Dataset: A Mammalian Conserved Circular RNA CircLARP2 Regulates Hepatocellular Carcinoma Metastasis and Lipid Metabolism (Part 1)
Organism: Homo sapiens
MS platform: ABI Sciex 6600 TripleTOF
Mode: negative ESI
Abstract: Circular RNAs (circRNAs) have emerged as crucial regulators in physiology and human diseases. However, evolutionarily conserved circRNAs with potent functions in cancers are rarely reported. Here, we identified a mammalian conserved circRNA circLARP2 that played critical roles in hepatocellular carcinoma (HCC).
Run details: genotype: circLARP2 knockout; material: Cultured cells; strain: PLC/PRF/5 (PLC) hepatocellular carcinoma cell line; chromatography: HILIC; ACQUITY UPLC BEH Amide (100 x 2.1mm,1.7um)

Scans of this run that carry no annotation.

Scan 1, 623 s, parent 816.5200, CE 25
255.2337:100 267.2339:45 279.2339:28 280.2369:11 281.2493:43 293.2497:99 303.2340:17 329.2498:35 748.5313:19 756.5592:74

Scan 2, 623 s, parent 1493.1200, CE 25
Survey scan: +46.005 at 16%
303.2346:100 304.2379:40 329.2496:94 330.2539:29 436.2865:24 715.5822:16 722.5188:15 723.5273:18 748.5291:45 749.5335:54

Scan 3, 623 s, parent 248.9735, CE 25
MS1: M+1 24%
85.0872:1 155.9171:1 174.1859:1 248.9740:100

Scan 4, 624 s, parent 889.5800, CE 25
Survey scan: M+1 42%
152.9954:10 241.0125:30 281.2495:31 309.2812:28 355.2662:10 356.2690:9 417.2416:11 579.2958:9 829.5908:7 889.5839:100

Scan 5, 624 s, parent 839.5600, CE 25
78.9582:32 152.9953:54 283.2650:74 284.2690:44 303.2341:91 304.2375:58 419.2588:42 420.2622:28 752.5334:63 779.5808:100

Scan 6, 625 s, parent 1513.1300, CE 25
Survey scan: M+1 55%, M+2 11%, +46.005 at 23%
255.2337:100 256.2370:24 303.2346:10 718.5422:42 719.5462:37

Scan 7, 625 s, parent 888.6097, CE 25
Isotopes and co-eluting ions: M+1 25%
89.0236:23 101.0236:17 152.9952:19 241.0129:26 305.2493:24 311.2753:18 337.3118:22 355.2654:100 490.3337:21 828.5945:36

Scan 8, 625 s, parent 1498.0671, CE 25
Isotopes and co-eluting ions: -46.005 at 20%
140.0105:8 281.2489:5 285.2596:9 303.2339:72 329.2499:100 436.2873:10 444.2845:5 462.2998:15 748.5329:80 1186.9110:5

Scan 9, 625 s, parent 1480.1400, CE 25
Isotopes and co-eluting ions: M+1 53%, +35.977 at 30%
78.9581:8 303.2342:100 304.2375:29 329.2496:100 330.2534:33 436.2859:16 462.3024:11 715.5767:12 748.5311:73 749.5374:61

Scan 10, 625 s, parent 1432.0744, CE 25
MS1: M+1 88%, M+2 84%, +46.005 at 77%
253.1881:5 253.2180:100 281.2494:4 462.3000:5 672.4996:16 698.5175:23

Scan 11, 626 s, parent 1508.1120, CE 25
255.2337:6 259.2438:6 285.2615:7 303.2338:84 329.2498:100 436.2841:13 462.3019:12 715.5748:8 748.5312:83 774.5464:6

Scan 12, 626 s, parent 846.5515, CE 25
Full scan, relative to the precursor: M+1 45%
112.9849:100 281.2495:54 301.9060:5 357.2809:39

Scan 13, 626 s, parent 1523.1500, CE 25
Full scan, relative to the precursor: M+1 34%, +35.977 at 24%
253.2175:48 255.2333:100 256.2375:25 279.2339:43 281.2495:29 303.2351:26 702.5435:22 719.5479:35 728.5637:39 729.5682:19

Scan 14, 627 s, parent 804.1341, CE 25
255.2337:100 281.2495:87 744.5580:50

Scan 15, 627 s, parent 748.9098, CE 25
140.0112:5 241.2177:12 259.2435:7 285.2584:6 303.2340:100 304.2376:19 329.2497:78 330.2540:15 436.2860:9 462.3016:15

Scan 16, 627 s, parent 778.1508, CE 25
255.2337:100 718.5423:25

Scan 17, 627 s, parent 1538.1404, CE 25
255.2337:100 281.2495:36 480.3110:4 716.5815:4 718.5419:40 744.5579:40

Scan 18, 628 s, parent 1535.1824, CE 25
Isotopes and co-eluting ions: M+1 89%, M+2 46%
78.9582:4 168.0428:9 255.2339:8 281.2498:9 329.2501:13 330.2540:5 715.5786:100 744.5560:9 774.5491:4 775.5529:5

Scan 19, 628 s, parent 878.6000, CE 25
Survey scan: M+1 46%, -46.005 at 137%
283.2649:62 327.2332:100 432.3168:15 593.0148:14 818.5764:44

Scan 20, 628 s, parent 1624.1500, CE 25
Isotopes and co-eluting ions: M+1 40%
78.9583:15 152.9950:10 241.0126:33 281.2492:37 283.2650:31 301.9464:10 419.2589:15 804.5967:11 863.5705:82 864.5717:100

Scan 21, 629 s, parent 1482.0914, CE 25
259.2439:7 303.2339:100 329.2496:9 418.2748:4 436.2839:15 722.5160:43 748.5270:14

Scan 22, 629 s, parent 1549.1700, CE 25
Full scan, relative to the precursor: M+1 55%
253.2178:27 255.2323:89 279.2336:86 281.2489:100 301.8713:26 301.9002:27 728.5610:66 729.5674:46 744.5618:70 745.5607:63

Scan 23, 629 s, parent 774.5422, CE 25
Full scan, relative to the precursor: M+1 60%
253.2187:7 255.2347:4 267.2339:34 281.2494:10 285.2603:6 329.2500:100 444.2927:4 462.3013:12 714.5468:20 774.5469:18

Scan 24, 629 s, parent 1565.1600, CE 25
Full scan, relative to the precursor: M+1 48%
255.2338:65 256.2370:15 281.2496:100 282.2531:29 480.3119:5 744.5583:59 745.5616:57

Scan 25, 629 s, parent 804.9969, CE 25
255.2337:62 256.2371:6 281.2495:100 282.2527:11 480.3124:4 744.5582:27 745.5605:10

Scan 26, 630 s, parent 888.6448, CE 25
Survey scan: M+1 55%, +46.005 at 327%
89.0236:100 101.0237:80 113.0240:44 119.0343:43 143.0346:26 161.0455:26 179.0559:42 355.2668:33 564.5403:34 888.6519:77

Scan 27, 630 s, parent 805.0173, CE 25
255.2337:57 256.2371:5 281.2495:100 282.2529:10 480.3118:4 744.5580:33 745.5616:11

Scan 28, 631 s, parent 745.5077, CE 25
168.0429:5 255.2337:55 256.2371:35 281.2496:100 282.2529:77 481.3141:4

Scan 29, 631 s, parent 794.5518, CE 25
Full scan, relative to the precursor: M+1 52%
168.0439:4 255.2342:48 281.2496:100 283.2629:5 303.2352:10 305.2498:30 506.3306:4 558.9602:4 630.5875:4 744.5574:37

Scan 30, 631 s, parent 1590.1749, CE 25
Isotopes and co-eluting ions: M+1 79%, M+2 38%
255.2338:19 281.2495:100 744.5579:31 770.5737:33

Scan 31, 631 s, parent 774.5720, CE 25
253.2182:12 267.2338:54 281.2495:12 285.2599:8 329.2498:100 444.2897:4 462.3011:14 464.3145:4 714.5467:24

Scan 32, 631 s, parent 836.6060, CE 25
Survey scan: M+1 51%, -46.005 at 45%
255.2338:100 329.2497:6 776.5836:33

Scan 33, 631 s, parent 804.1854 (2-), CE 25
255.2339:46 281.2496:100 480.3134:7 744.5583:91

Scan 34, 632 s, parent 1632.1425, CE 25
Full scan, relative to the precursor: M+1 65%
112.9849:100 255.2359:7 281.2492:12 744.5565:12

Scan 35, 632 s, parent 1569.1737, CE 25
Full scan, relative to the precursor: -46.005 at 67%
255.2342:46 256.2371:41 257.2405:15 281.2500:100 282.2532:100 283.2560:55 745.5580:34 746.5652:59 747.5683:49 748.5714:30

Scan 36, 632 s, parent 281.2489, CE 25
281.2493:100

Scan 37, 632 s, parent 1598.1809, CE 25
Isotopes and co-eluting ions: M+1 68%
255.2337:53 256.2364:16 281.2494:100 301.2209:12 301.8891:21 305.2505:44 744.5568:60 778.5819:56 998.5393:10 1092.8544:11

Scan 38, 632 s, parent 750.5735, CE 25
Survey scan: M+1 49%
227.2029:9 241.2179:100 255.2336:27 303.2340:17 304.2368:12 305.2406:7 329.2498:47 330.2542:10 466.3307:8 690.5471:48

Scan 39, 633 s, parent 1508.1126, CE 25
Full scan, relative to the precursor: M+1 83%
255.2338:8 268.4536:6 281.2497:16 282.2535:10 301.9012:10 303.2341:100 329.2499:60 436.2836:9 462.2998:8 748.5328:69

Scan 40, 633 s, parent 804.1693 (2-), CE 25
255.2337:42 281.2495:100 480.3112:5 744.5579:90

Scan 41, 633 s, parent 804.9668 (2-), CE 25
255.2337:40 256.2371:4 281.2496:100 282.2532:13 480.3104:5 744.5577:60 745.5615:21

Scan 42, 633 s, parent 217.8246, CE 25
142.1946:87 144.0995:88 144.7962:85 180.7469:100

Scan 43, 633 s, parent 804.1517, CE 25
255.2337:42 281.2495:100 480.3123:6 744.5579:36

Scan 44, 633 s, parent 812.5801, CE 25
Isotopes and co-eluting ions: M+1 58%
279.2325:10 281.2496:6 283.2646:5 303.2340:5 305.2497:100 464.3157:9 752.5627:31

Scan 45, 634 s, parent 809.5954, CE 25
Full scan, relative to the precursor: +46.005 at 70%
255.2341:34 256.2363:25 257.2408:28 281.2499:52 282.2532:100 283.2563:87 284.2592:38 285.2618:21 747.5681:21 749.5748:82

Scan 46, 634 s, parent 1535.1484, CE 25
255.2342:15 267.2342:21 281.2492:52 301.9024:14 303.2340:16 329.2494:53 715.5745:100 744.5617:13 774.5446:14 775.5466:26

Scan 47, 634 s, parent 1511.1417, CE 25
241.2193:65 255.2331:62 281.2501:90 303.2339:44 329.2497:100 330.2528:46 691.5520:42 744.5574:44 750.5408:60 751.5489:57

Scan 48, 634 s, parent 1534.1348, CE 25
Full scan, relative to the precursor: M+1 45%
267.2345:40 281.2502:81 301.8987:30 303.2345:35 329.2490:100 462.2988:24 714.5524:48 744.5593:23 748.5358:45 774.5458:46

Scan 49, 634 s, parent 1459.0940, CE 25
253.2184:37 254.2220:6 279.2338:100 280.2368:27 281.2504:6 436.2844:9 698.5175:32 699.5197:30

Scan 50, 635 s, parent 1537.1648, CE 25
241.2185:33 255.2336:41 281.2493:100 282.2540:36 329.2513:44 330.2553:15 716.5682:29 717.5751:32 744.5590:33 745.5573:25

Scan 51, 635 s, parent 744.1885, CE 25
255.2337:38 281.2496:100

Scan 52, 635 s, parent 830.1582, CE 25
281.2496:100 770.5740:24

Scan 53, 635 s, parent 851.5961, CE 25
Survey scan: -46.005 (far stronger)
255.2338:49 256.2363:26 281.2499:100 282.2535:71 283.2680:12 329.2511:26 330.2543:14 745.5594:97 791.5785:25

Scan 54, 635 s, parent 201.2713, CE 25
94.5184:82 133.0941:74 159.8931:100 176.1284:89

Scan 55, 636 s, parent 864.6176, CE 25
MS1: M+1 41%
78.9584:11 152.9956:17 283.2652:35 285.2608:12 329.2506:52 355.2661:100 419.2599:19 466.3343:14 777.5472:16 804.5950:69

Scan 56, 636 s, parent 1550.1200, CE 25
78.9580:11 152.9956:10 281.2500:9 283.2377:15 283.2703:72 327.2343:100 419.2596:10 480.3113:17 702.5208:12 790.5429:86

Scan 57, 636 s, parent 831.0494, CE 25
281.2495:100 282.2531:15 770.5732:12 771.5755:10

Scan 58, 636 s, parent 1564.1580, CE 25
253.2183:4 255.2338:35 281.2496:100 480.3113:6 744.5583:81

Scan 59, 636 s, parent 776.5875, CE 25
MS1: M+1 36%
241.2178:85 253.2180:23 255.2337:91 267.2339:19 281.2497:100 282.2530:63 283.2652:30 284.2690:21 329.2501:25 716.5669:90

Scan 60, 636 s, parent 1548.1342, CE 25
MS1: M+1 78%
78.9582:29 152.9953:44 281.2496:59 283.2657:100 327.2346:11 417.2434:15 419.2581:71 437.2690:27 701.5162:100 788.5475:74
